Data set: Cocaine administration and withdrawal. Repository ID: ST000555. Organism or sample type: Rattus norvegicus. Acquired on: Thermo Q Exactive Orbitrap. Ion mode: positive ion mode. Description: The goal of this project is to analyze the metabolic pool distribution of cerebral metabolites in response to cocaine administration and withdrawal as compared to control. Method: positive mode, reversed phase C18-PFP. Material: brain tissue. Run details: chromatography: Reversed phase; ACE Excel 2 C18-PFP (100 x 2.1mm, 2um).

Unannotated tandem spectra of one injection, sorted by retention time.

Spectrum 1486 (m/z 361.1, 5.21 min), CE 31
peaks = [(343.3, 1000), (329.3, 649), (342.2, 625), (328.3, 615), (361.2, 496), (344.3, 403), (333.0, 398), (313.9, 388), (331.0, 375), (316.0, 334), (260.4, 332), (315.1, 310), (317.3, 281), (300.1, 251)]

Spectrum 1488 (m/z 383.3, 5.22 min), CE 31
peaks = [(383.3, 1000), (365.3, 761), (161.1, 548), (355.2, 441), (326.3, 400), (292.6, 350), (370.1, 326), (335.8, 296), (293.2, 266), (337.0, 266), (351.1, 260), (291.3, 247), (350.2, 240), (353.9, 223)]

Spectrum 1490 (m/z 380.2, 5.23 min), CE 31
peaks = [(362.0, 1000), (290.0, 210), (361.2, 141), (145.0, 135), (289.2, 109), (216.8, 92), (146.1, 76), (217.8, 73), (363.0, 65)]

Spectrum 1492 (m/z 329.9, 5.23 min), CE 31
peaks = [(297.0, 1000), (283.1, 702), (330.3, 616), (311.2, 580), (285.0, 515), (298.4, 477), (265.4, 436), (287.3, 381), (273.1, 349), (301.3, 323), (299.5, 311), (252.8, 274), (254.5, 262), (315.2, 260)]

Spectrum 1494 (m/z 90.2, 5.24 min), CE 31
peaks = [(72.1, 1000), (62.2, 650), (61.5, 509), (60.6, 79), (73.1, 40)]

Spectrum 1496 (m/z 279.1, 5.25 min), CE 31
peaks = [(204.8, 1000), (149.0, 288)]

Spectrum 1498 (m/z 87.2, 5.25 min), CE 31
peaks = [(55.1, 1000), (69.2, 637), (57.1, 115)]

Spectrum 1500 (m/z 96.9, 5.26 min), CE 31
peaks = [(55.1, 1000), (69.2, 609), (67.3, 98), (79.3, 61)]

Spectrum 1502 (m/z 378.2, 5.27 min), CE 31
peaks = [(360.9, 1000), (289.0, 295), (145.2, 229), (216.7, 171), (288.4, 49), (144.4, 45)]

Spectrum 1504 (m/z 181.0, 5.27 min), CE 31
peaks = [(134.1, 1000), (133.2, 684), (135.1, 236), (163.1, 72), (132.3, 55), (116.1, 48), (162.0, 44)]

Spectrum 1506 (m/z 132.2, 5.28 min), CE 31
peaks = [(86.2, 1000)]

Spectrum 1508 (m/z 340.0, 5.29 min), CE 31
peaks = [(231.2, 1000), (323.1, 709), (213.2, 233), (305.2, 200), (189.2, 90), (249.2, 61), (307.2, 56), (321.2, 55), (247.2, 49), (203.2, 43)]
